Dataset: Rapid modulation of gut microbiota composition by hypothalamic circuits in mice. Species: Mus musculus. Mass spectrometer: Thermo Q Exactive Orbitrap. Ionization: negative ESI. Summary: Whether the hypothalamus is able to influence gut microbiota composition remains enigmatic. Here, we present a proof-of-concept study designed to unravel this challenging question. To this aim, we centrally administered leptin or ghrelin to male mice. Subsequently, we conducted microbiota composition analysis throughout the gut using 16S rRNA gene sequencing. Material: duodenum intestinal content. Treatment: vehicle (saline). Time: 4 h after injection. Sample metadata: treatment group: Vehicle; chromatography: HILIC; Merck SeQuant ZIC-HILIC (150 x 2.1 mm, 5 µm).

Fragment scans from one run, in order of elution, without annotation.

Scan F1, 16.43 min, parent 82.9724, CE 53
m/z (Th)	Relative intensity
59.0214	91
68.1789	100
76.9943	93

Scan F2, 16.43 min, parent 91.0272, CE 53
m/z (Th)	Relative intensity
50.3749	85
53.0192	67
65.9315	84
71.3141	83
74.3806	99
84.5610	100

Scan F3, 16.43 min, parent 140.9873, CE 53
m/z (Th)	Relative intensity
50.8398	64
52.0757	74
55.0924	82
55.4157	75
57.3054	81
71.9180	73
74.3549	78
76.8910	79
98.6502	100
103.4972	85
119.3259	84

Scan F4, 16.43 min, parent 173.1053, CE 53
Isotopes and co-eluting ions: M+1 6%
m/z (Th)	Relative intensity
51.0268	15
61.9883	100
91.9893	23
132.0872	67

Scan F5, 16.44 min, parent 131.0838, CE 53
m/z (Th)	Relative intensity
53.3396	76
56.2724	85
56.9985	88
72.6731	80
86.7188	100
91.9906	83
98.4985	98

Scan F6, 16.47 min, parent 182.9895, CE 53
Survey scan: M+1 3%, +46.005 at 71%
m/z (Th)	Relative intensity
68.9959	100
112.9871	25

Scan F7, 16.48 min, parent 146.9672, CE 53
m/z (Th)	Relative intensity
61.9884	100

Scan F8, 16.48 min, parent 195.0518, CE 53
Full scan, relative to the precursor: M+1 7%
m/z (Th)	Relative intensity
54.8959	23
75.0092	100
91.9904	34
139.0524	30
195.0523	50

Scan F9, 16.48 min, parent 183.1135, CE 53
m/z (Th)	Relative intensity
68.9959	100
112.9871	26

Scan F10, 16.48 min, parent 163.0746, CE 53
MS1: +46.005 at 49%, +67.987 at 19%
m/z (Th)	Relative intensity
61.9883	40
91.9904	100
100.0578	66
145.0521	43
156.9042	28
163.0750	67

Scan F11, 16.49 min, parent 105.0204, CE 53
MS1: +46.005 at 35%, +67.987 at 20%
m/z (Th)	Relative intensity
52.5233	8
59.0138	100
86.3801	11

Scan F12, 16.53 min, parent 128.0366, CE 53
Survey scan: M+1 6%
m/z (Th)	Relative intensity
54.5430	17
55.6900	13
59.0364	12
61.2455	14
62.1692	14
63.1828	13
76.2612	15
85.3671	16
86.3812	18
97.3554	18
128.0368	100

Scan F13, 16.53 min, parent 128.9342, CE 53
m/z (Th)	Relative intensity
51.5479	20
64.2696	23
66.1259	23
84.9437	100
95.6645	24
100.8517	29
101.2259	23
106.2383	22
111.2516	24
120.7113	25

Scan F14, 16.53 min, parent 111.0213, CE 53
m/z (Th)	Relative intensity
78.9595	60
91.9884	100
91.9946	61
111.0215	75

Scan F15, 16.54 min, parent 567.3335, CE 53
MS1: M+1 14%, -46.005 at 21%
m/z (Th)	Relative intensity
91.9924	28
131.0840	100
173.1060	21
429.0880	20
521.3302	23

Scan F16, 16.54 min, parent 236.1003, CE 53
m/z (Th)	Relative intensity
61.9883	100
91.9892	12
91.9944	10
153.9583	6

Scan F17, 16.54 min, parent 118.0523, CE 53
m/z (Th)	Relative intensity
52.4645	19
74.0250	48
91.9899	100

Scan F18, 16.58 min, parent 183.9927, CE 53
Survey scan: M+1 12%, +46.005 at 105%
m/z (Th)	Relative intensity
68.9958	100
69.9994	46
112.9871	9
113.9904	23

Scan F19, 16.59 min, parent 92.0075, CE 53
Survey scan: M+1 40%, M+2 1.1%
m/z (Th)	Relative intensity
50.9936	84
72.9526	100

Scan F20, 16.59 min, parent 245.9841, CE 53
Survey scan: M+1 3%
m/z (Th)	Relative intensity
61.9883	100

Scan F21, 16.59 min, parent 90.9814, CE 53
m/z (Th)	Relative intensity
50.1502	82
52.4348	93
55.9320	100
60.0079	93
65.2173	96

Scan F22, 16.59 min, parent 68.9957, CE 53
m/z (Th)	Relative intensity
60.1704	100

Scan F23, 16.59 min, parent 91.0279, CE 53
m/z (Th)	Relative intensity
65.9778	95
89.3480	100

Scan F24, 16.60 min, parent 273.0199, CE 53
m/z (Th)	Relative intensity
52.0687	17
65.0957	20
68.9925	20
68.9956	100
89.0253	23
91.9912	32
129.8691	22

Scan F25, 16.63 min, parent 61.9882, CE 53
m/z (Th)	Relative intensity
61.9883	100

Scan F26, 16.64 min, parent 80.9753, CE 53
m/z (Th)	Relative intensity
53.9607	80
54.1142	85
77.7217	100

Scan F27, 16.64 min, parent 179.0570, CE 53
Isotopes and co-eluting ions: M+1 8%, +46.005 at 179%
m/z (Th)	Relative intensity
53.9310	14
59.0137	100
62.8311	15
69.5742	21
71.0141	64
79.4336	17
93.6403	19
140.8020	17

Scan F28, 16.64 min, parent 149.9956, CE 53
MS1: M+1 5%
m/z (Th)	Relative intensity
91.9888	71
91.9939	89
121.0329	62
147.9937	57
149.9960	100

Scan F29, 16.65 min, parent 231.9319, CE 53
m/z (Th)	Relative intensity
50.1054	19
51.6460	18
83.1997	23
99.9269	100
211.8063	26

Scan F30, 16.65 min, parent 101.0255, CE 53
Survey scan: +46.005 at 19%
m/z (Th)	Relative intensity
59.0139	100
64.1874	72
86.7243	79

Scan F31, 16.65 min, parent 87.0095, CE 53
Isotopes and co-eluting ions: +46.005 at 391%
m/z (Th)	Relative intensity
53.7616	41
63.9389	40
87.0094	100

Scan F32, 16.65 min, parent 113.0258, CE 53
m/z (Th)	Relative intensity
68.9959	100

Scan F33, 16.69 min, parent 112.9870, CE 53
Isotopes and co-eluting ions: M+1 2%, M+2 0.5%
m/z (Th)	Relative intensity
68.9958	100
112.9871	4

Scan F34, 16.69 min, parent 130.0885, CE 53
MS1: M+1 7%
m/z (Th)	Relative intensity
61.9883	100
87.9719	5
88.0413	6
91.9908	10
96.0796	6
103.0987	5
130.0889	9

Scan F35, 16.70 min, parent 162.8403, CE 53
m/z (Th)	Relative intensity
54.9422	12
61.9881	20
67.0511	11
91.9914	18
108.1096	11
162.8405	100

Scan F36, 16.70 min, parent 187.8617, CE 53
m/z (Th)	Relative intensity
61.9883	100
69.0778	5
91.9925	7
130.8331	7
141.8694	68
159.8800	33

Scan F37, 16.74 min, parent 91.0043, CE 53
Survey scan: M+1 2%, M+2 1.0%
m/z (Th)	Relative intensity
57.6907	76
71.0492	69
71.2057	71
83.3103	81
86.5150	100

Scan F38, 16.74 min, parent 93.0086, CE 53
m/z (Th)	Relative intensity
56.3839	78
73.3525	94
87.1616	75
87.5202	100
89.6177	80

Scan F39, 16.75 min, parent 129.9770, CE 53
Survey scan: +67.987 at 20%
m/z (Th)	Relative intensity
61.9883	100
88.0413	4
91.9924	6
94.8695	4

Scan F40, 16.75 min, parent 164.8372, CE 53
m/z (Th)	Relative intensity
57.9349	31
78.9594	63
89.0477	35
91.9901	70
96.9612	100
164.8375	97

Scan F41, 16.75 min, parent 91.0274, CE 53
m/z (Th)	Relative intensity
59.9855	100
61.7546	91
62.5501	84
83.8148	98

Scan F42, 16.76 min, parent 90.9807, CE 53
m/z (Th)	Relative intensity
78.9635	87
86.5406	100

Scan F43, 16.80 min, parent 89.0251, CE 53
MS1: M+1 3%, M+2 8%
m/z (Th)	Relative intensity
51.1709	1
52.8757	2
87.0092	3
89.0251	100

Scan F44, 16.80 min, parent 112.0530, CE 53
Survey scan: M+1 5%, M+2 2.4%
m/z (Th)	Relative intensity
55.9939	5
87.9119	5
91.9929	6
112.0532	100

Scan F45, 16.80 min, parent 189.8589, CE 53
m/z (Th)	Relative intensity
61.9884	100
63.0666	8
91.9921	13
143.8668	75
161.8768	51

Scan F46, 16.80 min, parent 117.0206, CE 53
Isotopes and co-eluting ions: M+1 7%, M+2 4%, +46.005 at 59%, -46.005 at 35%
m/z (Th)	Relative intensity
73.0297	100
91.9895	22
91.9946	16
117.0210	36

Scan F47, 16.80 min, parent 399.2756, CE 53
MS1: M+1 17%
m/z (Th)	Relative intensity
54.0047	41
91.9932	100
145.0138	47
331.9357	56

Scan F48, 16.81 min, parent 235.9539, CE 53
m/z (Th)	Relative intensity
61.9883	100
147.8920	5
147.9037	4

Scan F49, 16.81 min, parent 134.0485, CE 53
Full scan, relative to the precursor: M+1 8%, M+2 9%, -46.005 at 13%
m/z (Th)	Relative intensity
61.4999	15
92.0262	27
107.0376	50
116.7581	16
134.0489	100

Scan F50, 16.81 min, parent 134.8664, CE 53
m/z (Th)	Relative intensity
65.0146	41
66.0099	27
89.0252	45
92.0263	100
134.8668	82

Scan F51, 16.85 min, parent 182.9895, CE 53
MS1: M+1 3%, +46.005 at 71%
m/z (Th)	Relative intensity
68.9959	100
112.9870	26

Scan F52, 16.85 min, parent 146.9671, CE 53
m/z (Th)	Relative intensity
61.9883	100

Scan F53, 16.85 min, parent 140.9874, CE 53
m/z (Th)	Relative intensity
59.5174	58
71.4033	62
80.0029	63
91.9927	100
97.4154	66
139.0887	62

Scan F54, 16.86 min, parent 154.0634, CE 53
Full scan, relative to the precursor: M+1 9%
m/z (Th)	Relative intensity
60.3506	44
69.5547	44
82.3773	51
89.3367	48
93.0467	100
97.5103	48
103.6762	50
106.3268	53
146.4055	54

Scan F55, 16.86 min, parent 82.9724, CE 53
m/z (Th)	Relative intensity
51.1927	81
52.0187	100
59.3574	95
62.3692	84
62.7561	93

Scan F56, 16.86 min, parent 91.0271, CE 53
m/z (Th)	Relative intensity
51.2912	69
66.2176	91
76.1973	98
79.1415	100

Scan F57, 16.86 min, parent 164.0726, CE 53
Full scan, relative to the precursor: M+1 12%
m/z (Th)	Relative intensity
54.9882	51
57.9117	47
91.9900	100
100.8801	51
110.9377	48

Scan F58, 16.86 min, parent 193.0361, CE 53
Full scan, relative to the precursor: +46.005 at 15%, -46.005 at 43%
m/z (Th)	Relative intensity
74.9147	73
88.0533	93
91.9909	100
123.9394	94
124.9343	73

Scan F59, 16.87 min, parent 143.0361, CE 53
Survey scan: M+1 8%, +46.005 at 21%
m/z (Th)	Relative intensity
54.9206	52
78.9595	100
91.9887	72
96.8757	54
114.9735	61

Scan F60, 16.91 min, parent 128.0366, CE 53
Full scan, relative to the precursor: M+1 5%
m/z (Th)	Relative intensity
57.2632	5
65.5286	6
72.1071	6
95.1473	6
121.4686	8
128.0368	100

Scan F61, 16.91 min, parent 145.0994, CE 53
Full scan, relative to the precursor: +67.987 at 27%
m/z (Th)	Relative intensity
92.8962	25
100.9956	27
113.0794	31
145.0996	100

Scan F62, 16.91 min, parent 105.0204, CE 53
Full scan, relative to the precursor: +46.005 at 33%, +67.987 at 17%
m/z (Th)	Relative intensity
59.0138	100
70.9633	14
91.9900	19
102.0406	13
105.0213	16

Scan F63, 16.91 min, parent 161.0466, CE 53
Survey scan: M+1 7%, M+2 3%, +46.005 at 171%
m/z (Th)	Relative intensity
53.4466	39
56.4033	40
61.9884	100
72.8559	42
77.0102	39
78.8555	42
85.7742	43
91.9922	52
119.7499	41
128.5786	41
137.7119	50
142.6522	40
143.5164	48
150.4174	46

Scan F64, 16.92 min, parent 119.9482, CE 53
m/z (Th)	Relative intensity
57.1445	9
58.9638	10
60.5263	9
61.9883	100
63.7432	9
77.6324	9
84.4145	11
91.9917	13
101.3601	10

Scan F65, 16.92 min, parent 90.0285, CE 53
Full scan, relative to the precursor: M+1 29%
m/z (Th)	Relative intensity
55.6923	44
58.3823	46
64.0336	46
68.3282	43
73.7346	52
75.1835	44
84.2053	43
85.9994	46
90.0286	100

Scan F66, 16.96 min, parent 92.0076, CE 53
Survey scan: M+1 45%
m/z (Th)	Relative intensity
58.4072	92
66.3645	100
73.4900	84
76.5951	88
81.5529	88
90.4975	89

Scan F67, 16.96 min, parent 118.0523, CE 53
m/z (Th)	Relative intensity
72.0092	48
74.0251	100
91.9917	32
100.9284	31
118.0519	54

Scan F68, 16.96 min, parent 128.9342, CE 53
m/z (Th)	Relative intensity
51.4218	13
52.4759	12
76.5634	13
84.9438	100
91.9900	24

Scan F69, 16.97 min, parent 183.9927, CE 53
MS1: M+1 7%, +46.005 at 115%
m/z (Th)	Relative intensity
68.9959	100
69.9993	31
86.0211	6
181.0071	7

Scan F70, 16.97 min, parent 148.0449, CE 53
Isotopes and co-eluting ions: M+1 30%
m/z (Th)	Relative intensity
55.9171	61
59.4967	58
76.5154	54
81.1551	64
91.9913	100
111.7122	66
139.0049	60

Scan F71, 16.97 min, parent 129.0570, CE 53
m/z (Th)	Relative intensity
60.0114	14
61.8881	13
65.9824	15
75.9853	16
84.9436	100
91.9915	35

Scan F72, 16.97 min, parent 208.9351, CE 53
m/z (Th)	Relative intensity
64.4353	78
64.5594	79
91.9891	100

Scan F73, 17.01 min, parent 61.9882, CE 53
m/z (Th)	Relative intensity
61.9884	100

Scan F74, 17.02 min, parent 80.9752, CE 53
m/z (Th)	Relative intensity
57.5295	86
67.4009	100
67.8039	80
77.8102	80

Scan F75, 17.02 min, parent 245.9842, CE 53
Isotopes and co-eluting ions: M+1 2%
m/z (Th)	Relative intensity
61.9883	100

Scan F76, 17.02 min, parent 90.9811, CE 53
m/z (Th)	Relative intensity
50.7059	100
51.1983	84
55.1717	85
61.5087	83

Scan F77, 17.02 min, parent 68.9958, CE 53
m/z (Th)	Relative intensity
53.9464	100
61.6288	99
63.8329	90
66.5979	99
68.9938	96

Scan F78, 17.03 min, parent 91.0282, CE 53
m/z (Th)	Relative intensity
50.0056	76
56.0915	80
67.1922	100

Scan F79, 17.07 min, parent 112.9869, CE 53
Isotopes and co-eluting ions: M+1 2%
m/z (Th)	Relative intensity
68.9959	100

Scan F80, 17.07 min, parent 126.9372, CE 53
m/z (Th)	Relative intensity
77.0544	8
82.9465	100
91.9921	14

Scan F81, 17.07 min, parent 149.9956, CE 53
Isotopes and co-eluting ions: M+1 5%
m/z (Th)	Relative intensity
50.8116	67
52.0486	69
53.9479	65
63.2615	69
72.7842	92
74.1625	81
91.9907	100

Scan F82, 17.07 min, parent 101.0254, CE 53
m/z (Th)	Relative intensity
56.4000	50
59.0138	66
62.7500	50
78.1728	49
82.0916	66
89.5788	71
91.9927	100

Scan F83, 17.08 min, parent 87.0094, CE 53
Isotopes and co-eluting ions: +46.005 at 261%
m/z (Th)	Relative intensity
53.2435	26
59.0169	29
72.2104	29
80.4448	28
87.0094	100

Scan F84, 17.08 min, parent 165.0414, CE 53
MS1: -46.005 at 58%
m/z (Th)	Relative intensity
59.0140	35
78.9594	72
96.9612	93
165.0434	100

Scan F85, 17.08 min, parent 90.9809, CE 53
m/z (Th)	Relative intensity
59.4609	88
60.7422	100
65.8625	93
67.3706	89
84.5591	91

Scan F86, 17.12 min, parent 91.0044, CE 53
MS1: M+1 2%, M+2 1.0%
m/z (Th)	Relative intensity
53.1065	69
70.8965	100
72.2821	77
73.8413	87

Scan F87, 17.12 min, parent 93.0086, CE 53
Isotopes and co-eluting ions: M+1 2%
m/z (Th)	Relative intensity
50.4195	92
62.2801	88
63.4753	90
81.2147	98
88.6654	100

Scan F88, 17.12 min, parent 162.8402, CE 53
m/z (Th)	Relative intensity
55.0363	6
57.9190	6
61.9884	22
70.9035	6
91.9926	7
162.8403	100

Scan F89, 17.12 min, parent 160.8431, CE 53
m/z (Th)	Relative intensity
59.0139	14
70.9389	7
71.0142	10
73.0300	26
85.0302	10
96.0257	8
101.0256	8
160.8435	100

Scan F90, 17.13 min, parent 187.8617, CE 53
m/z (Th)	Relative intensity
61.9884	100
141.8694	61
159.8802	35
187.8626	6

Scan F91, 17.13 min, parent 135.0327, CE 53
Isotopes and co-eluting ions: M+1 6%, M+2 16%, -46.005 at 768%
m/z (Th)	Relative intensity
65.0145	56
66.0097	17
89.0251	65
92.0262	100
135.0324	99
